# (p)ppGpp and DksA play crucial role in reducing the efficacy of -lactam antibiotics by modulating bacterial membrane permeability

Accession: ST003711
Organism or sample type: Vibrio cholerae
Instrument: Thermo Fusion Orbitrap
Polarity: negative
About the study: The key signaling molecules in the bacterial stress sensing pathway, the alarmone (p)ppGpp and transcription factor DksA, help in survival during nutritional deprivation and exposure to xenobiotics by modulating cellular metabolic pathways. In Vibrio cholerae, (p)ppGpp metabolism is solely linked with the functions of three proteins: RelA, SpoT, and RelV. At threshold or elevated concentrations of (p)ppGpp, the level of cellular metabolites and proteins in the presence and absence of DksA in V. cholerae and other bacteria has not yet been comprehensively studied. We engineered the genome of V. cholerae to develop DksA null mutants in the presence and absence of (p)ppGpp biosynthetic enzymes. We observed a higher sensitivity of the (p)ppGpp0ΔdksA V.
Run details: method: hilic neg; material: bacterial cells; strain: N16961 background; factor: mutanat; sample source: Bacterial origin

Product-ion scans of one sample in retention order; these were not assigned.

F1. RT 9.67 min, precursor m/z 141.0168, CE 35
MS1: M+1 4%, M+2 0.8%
mz,intensity
59.0135,999

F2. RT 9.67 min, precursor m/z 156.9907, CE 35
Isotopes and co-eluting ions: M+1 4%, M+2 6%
mz,intensity
59.0135,999

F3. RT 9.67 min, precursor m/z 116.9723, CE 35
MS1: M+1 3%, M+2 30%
mz,intensity
59.0133,999
59.0148,259
73.0290,596
76.0868,222

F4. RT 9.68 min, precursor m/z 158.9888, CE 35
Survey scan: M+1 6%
mz,intensity
59.0135,999
60.0168,25
61.0177,35

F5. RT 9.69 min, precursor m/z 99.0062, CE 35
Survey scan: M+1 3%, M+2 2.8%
mz,intensity
59.0136,999
60.9926,596
80.0975,160
84.0889,151

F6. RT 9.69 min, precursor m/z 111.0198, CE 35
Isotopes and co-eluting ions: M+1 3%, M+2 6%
mz,intensity
60.6804,651
71.4476,543
75.0111,573
90.7193,547
111.0195,999

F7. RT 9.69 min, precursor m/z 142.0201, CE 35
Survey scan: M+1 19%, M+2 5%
mz,intensity
59.0135,999
60.0169,200
84.0200,22
127.3951,20

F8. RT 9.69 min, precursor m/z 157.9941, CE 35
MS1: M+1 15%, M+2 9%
mz,intensity
59.0135,999
60.0169,257

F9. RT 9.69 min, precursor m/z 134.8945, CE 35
mz,intensity
59.0133,578
63.0205,456
134.8942,999

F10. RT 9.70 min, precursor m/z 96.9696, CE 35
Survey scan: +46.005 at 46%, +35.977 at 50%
mz,intensity
52.0000,38
54.1850,40
60.9927,524
78.9587,999
82.2188,40

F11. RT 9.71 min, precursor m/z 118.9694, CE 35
mz,intensity
59.0135,999

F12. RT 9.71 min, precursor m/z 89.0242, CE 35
mz,intensity
50.0109,486
52.0119,451
59.0134,507
65.9864,414
84.0354,449
89.0239,999

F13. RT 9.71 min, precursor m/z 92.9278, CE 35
mz,intensity
59.0135,935
63.9165,372
65.0140,999
65.9980,531

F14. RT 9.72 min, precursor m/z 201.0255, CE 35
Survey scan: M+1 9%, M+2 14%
mz,intensity
59.0135,999
68.9024,145
94.0802,144

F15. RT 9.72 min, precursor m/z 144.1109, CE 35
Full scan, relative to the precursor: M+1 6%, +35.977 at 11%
mz,intensity
58.4145,204
59.0134,268
59.7396,171
61.9880,999
69.2143,160
75.6498,177
76.9700,164
83.1229,189
92.6622,160
101.1788,183
130.7234,163
139.6909,191

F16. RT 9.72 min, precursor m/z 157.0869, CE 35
mz,intensity
59.0135,999

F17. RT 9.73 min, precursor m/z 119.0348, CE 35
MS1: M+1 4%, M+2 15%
mz,intensity
59.0135,999

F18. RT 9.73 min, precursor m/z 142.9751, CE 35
mz,intensity
59.0135,999
60.0167,59
61.0176,29
80.9165,36
91.9432,21
99.0059,37

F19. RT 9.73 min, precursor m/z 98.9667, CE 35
mz,intensity
59.0135,999
60.9926,577
67.4785,154
70.1925,121
73.4266,164
80.3880,128
84.1271,133
84.2806,160
90.2874,119
93.2122,144

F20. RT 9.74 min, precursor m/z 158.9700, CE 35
mz,intensity
59.0135,999
60.0168,38
60.9926,24
61.0177,36

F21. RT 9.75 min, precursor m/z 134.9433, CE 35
mz,intensity
53.9461,666
56.0189,579
59.0133,999
69.0261,755
110.0328,680

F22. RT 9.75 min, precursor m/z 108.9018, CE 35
mz,intensity
51.2144,952
52.5932,925
54.5768,839
56.8243,850
76.1753,999
83.2193,866
87.3363,787
98.7326,938

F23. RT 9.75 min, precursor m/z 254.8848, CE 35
mz,intensity
59.0135,999
59.9415,27
66.0594,32
88.1065,26
108.9635,34
116.9720,56
156.9902,71
178.9851,28
236.1661,34

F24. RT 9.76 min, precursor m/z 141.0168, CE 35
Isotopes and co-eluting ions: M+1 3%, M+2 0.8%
mz,intensity
59.0135,999

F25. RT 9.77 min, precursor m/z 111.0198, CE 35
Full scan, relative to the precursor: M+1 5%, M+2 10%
mz,intensity
54.5253,354
72.5305,441
75.3241,394
79.9502,438
84.3570,399
85.7927,371
92.7474,489
104.9267,429
111.0196,999

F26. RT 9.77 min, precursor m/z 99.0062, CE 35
mz,intensity
51.1602,122
59.0135,999
60.9926,405
65.7903,117
78.4928,123
89.4020,123

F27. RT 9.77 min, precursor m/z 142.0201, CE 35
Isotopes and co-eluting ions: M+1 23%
mz,intensity
59.0135,999
60.0169,149

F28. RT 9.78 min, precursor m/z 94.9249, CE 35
mz,intensity
52.1820,371
64.2516,384
76.9695,999

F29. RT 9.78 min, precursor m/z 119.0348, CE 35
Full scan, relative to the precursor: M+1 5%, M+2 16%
mz,intensity
59.0135,999

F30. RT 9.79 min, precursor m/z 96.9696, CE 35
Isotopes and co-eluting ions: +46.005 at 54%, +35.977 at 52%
mz,intensity
60.9928,582
78.9587,999
96.9689,78

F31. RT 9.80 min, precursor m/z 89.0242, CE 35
mz,intensity
50.3510,388
59.0133,431
66.6075,371
72.7935,415
80.9795,405
86.3154,420
89.0238,999

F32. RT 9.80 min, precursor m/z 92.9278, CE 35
mz,intensity
57.0183,919
63.9555,762
64.0063,731
65.0142,999

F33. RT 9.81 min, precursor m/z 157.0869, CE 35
mz,intensity
59.0135,999

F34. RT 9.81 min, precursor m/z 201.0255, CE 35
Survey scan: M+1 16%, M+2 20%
mz,intensity
57.9841,181
59.0135,999
62.9269,157
92.0543,172
112.1510,164
149.9825,176
174.8684,184

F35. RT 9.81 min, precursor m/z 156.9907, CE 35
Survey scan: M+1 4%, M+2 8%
mz,intensity
59.0135,999

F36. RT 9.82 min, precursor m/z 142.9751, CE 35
mz,intensity
52.9555,24
59.0135,999
60.0167,42
60.9927,32
61.0176,66
80.9163,41
99.0059,45

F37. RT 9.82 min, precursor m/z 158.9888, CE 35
mz,intensity
59.0135,999
60.0167,24
61.0176,55

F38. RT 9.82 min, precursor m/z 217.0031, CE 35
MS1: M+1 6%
mz,intensity
59.0135,999
155.8354,77
156.8350,84
174.9919,276

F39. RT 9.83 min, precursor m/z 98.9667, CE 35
mz,intensity
55.4618,115
59.0135,999
60.9926,478
62.2444,121
63.6148,128
67.9316,112
74.2693,130
90.7682,117

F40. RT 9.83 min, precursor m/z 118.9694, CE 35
mz,intensity
59.0135,999

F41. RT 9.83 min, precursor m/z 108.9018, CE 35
mz,intensity
56.1323,999
56.8604,865
58.2583,920
71.8322,874
83.1031,928
93.0159,901

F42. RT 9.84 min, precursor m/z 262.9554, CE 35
mz,intensity
59.0135,999
64.6555,217
80.5019,218
84.7170,217
96.7425,205
101.1274,203
120.5971,199
125.4393,205
184.6732,210
222.8655,241
224.6851,198

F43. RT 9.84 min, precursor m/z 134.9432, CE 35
mz,intensity
59.0134,999
99.9254,466

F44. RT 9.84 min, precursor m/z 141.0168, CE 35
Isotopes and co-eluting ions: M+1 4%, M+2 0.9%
mz,intensity
59.0135,999

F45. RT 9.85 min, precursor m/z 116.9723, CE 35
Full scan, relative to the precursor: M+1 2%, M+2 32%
mz,intensity
59.0133,999
73.0290,494
99.9254,284

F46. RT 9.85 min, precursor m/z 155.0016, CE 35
mz,intensity
59.0135,999
76.9695,24

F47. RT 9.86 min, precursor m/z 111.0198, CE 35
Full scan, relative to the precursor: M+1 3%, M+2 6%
mz,intensity
61.0972,585
80.2525,691
84.5392,566
97.5713,540
98.4035,478
106.5916,539
111.0194,999

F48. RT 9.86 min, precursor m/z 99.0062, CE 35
mz,intensity
57.4089,176
59.0135,999
60.9926,752
92.0776,187
92.6770,159
94.4634,176
96.4780,157

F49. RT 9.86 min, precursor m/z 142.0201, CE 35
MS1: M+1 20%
mz,intensity
53.9765,25
59.0135,999
59.9017,20
60.0168,192
107.9781,21
113.1211,23
120.8435,20

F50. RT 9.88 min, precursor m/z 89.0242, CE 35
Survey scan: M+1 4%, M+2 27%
mz,intensity
68.9192,430
70.9206,383
71.9910,441
89.0238,999

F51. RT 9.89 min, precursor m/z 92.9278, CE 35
mz,intensity
59.0133,445
59.5753,370
60.3163,354
61.5270,366
62.5522,372
65.0140,999
77.8161,422

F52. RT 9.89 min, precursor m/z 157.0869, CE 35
mz,intensity
59.0135,999

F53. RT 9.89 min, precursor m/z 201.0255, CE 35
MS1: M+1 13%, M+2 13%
mz,intensity
50.0397,130
59.0134,999
60.4948,128
62.7432,150
89.5269,141
90.6291,118
93.3522,143
95.1581,138
96.2765,149
117.1380,130
132.3555,150
173.5537,378

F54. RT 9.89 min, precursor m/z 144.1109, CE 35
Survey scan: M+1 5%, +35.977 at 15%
mz,intensity
51.8660,298
53.2038,300
61.9879,999
64.1378,328
71.2066,340
83.8382,353
97.2563,336
110.0951,353

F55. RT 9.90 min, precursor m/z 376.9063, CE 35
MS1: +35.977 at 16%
mz,intensity
59.0135,999
73.0677,190
101.9386,231
141.0163,672
363.4118,237

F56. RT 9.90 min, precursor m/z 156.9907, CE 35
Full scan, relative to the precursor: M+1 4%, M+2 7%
mz,intensity
59.0135,999

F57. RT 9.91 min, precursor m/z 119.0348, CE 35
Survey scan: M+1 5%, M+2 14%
mz,intensity
59.0135,999

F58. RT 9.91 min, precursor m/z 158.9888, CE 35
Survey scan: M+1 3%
mz,intensity
59.0135,999
60.0167,30
61.0175,54

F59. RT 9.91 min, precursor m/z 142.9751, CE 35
mz,intensity
59.0135,999
60.0167,56
61.0176,22
98.0265,24
99.0059,35
111.0725,21
115.0626,21

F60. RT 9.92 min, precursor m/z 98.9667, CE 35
mz,intensity
55.5235,189
59.0135,999
60.9927,962
67.4644,180
89.7642,191

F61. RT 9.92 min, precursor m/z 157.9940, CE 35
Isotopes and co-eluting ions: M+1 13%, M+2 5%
mz,intensity
59.0135,999
60.0169,309

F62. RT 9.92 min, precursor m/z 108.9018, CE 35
mz,intensity
51.7271,915
51.8474,789
53.2007,780
53.4056,927
55.4968,937
55.5686,858
68.3270,844
72.6515,857
72.7609,928
75.6129,809
95.6255,999

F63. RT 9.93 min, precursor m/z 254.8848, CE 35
mz,intensity
59.0135,999
64.9614,31
74.0974,29
116.9719,53
131.0826,29
156.9900,47
170.1562,29

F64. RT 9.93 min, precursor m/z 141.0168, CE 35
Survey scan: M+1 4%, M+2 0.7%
mz,intensity
59.0135,999

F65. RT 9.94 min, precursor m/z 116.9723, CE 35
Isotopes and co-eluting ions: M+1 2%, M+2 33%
mz,intensity
59.0134,999
73.0290,247
87.8675,162
99.9253,305

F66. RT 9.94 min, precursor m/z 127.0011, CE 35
mz,intensity
50.4928,62
52.4052,56
54.3910,71
54.8520,64
58.1317,70
59.0135,999
60.0080,67
70.3052,71
71.6574,66
121.4430,64

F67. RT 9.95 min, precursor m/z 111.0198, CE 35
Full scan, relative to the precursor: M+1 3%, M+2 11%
mz,intensity
52.9279,472
65.9645,462
96.8922,421
111.0194,999

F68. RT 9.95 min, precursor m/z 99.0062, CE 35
mz,intensity
53.2351,157
57.7262,168
59.0135,999
60.9928,918
72.5289,163
93.7796,199

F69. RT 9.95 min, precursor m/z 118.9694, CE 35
mz,intensity
59.0135,999

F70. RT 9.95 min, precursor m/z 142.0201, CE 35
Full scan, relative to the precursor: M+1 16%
mz,intensity
53.0171,20
57.9897,20
59.0135,999
60.0168,217

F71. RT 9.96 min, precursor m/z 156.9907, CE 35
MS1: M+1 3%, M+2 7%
mz,intensity
59.0135,999

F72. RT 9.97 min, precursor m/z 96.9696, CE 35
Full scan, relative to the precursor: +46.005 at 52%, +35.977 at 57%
mz,intensity
53.9057,51
60.9928,601
78.9587,999
96.9691,46

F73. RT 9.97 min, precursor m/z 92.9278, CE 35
mz,intensity
59.0133,999
65.0140,817
81.9425,613

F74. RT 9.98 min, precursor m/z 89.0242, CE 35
mz,intensity
55.4566,470
59.4099,395
62.5346,353
63.9364,393
64.9637,345
69.1460,399
86.1638,377
89.0239,999

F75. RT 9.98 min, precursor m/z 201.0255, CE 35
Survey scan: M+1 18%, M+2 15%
mz,intensity
55.5504,167
56.3237,201
59.0135,999
66.1174,164
68.6986,164
74.3559,171
86.6801,201
92.1862,167
109.4072,192
127.9187,182
138.2073,223

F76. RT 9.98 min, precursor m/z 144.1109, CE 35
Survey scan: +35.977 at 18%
mz,intensity
57.9197,244
61.9879,999
108.1204,208
121.0013,216
138.8958,249

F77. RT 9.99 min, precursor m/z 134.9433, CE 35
mz,intensity
57.0107,436
59.0134,999
96.8590,421
96.9040,374
99.9254,437

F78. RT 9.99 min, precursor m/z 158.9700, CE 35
mz,intensity
59.0135,999
60.0166,40
61.0176,52

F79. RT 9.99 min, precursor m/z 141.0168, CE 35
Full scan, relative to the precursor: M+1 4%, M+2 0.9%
mz,intensity
59.0135,999

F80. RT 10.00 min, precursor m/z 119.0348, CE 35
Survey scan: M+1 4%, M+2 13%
mz,intensity
59.0135,999

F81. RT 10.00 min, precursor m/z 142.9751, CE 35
mz,intensity
50.8986,21
52.9326,21
59.0135,999
60.0167,83
61.0176,57
76.9625,21
80.9164,48
124.0473,23

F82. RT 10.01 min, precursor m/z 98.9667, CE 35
mz,intensity
59.0135,999
60.9926,630
60.9943,152
65.8931,149
89.9106,147

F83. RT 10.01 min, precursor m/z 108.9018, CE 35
mz,intensity
56.6163,851
56.7403,999
59.2615,882
64.0049,863
65.1982,908
77.8926,768
78.6890,793
83.3882,809
88.5398,864
89.3323,776
91.1140,843
103.3779,932

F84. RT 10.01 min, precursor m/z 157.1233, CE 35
mz,intensity
59.0135,999

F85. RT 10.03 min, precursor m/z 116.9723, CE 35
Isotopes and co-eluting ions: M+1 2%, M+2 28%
mz,intensity
59.0134,999
60.0416,302
73.0291,746
93.8691,372

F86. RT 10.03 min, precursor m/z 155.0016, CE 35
mz,intensity
59.0135,999
76.9694,24

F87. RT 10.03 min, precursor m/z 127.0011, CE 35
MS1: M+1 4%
mz,intensity
57.1539,70
59.0135,999
63.1735,81
66.1030,78
68.5699,68
78.5065,64
79.2072,77
112.1252,70

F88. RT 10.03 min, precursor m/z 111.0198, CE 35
mz,intensity
56.9700,409
61.2660,413
72.5877,365
89.9432,410
111.0195,999

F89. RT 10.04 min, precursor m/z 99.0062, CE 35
mz,intensity
53.2579,162
56.4427,120
59.0135,999
60.9928,832
68.4804,137
69.1164,115
71.1424,145
93.7001,142

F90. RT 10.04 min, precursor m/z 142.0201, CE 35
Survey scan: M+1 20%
mz,intensity
59.0135,999
60.0168,235
64.1930,21
98.3195,22

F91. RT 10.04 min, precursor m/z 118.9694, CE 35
mz,intensity
59.0135,999
